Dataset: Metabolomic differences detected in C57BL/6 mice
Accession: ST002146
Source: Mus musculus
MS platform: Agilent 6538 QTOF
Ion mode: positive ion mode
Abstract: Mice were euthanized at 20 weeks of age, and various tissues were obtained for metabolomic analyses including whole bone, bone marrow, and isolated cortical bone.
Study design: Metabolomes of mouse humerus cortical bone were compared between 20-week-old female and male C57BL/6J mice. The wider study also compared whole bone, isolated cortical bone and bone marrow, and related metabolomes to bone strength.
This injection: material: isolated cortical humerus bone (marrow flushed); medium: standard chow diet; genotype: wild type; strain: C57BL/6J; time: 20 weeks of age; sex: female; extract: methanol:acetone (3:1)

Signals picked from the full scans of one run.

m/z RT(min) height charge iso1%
762.521 5.36 2.4e3 - -
900.565 5.36 2.3e3 - -
597.362 5.36 2.1e3 - -
764.943 5.36 2.0e3 - -
196.070 5.38 5.7e3 - -
222.984 5.38 4.1e3 - -
260.167 5.38 3.1e3 - -
467.280 5.38 2.9e3 - -
146.115 5.38 2.0e3 - -
168.156 5.38 1.6e3 - -
194.112 5.40 6.3e3 - -
182.052 5.40 5.9e3 - -
789.696 5.40 5.7e3 1 52
207.962 5.40 5.4e3 - -
169.055 5.40 4.8e3 - -
340.034 5.40 3.9e3 - -
209.958 5.40 2.8e3 - -
192.995 5.40 2.7e3 - -
872.534 5.40 2.5e3 - -
417.045 5.40 2.2e3 - -
397.992 5.40 2.1e3 - -
112.050 5.43 6.8e3 - -
180.095 5.43 6.7e3 - -
148.110 5.43 6.1e3 - -
131.050 5.43 4.2e3 - -
338.036 5.43 2.3e3 - -
154.056 5.43 1.8e3 - -
389.243 5.43 1.6e3 - -
345.068 5.43 1.5e3 - -
233.082 5.43 1.4e3 - -
177.019 5.45 6.5e3 - -
475.321 5.45 2.5e3 - -
748.526 5.45 2.1e3 - -
277.112 5.45 1.9e3 - -
343.990 5.45 1.7e3 - -
237.178 5.45 1.7e3 - -
850.547 5.45 1.5e3 - -
323.189 5.45 1.4e3 - -
109.943 5.47 6.8e3 - -
273.115 5.47 4.7e3 - -
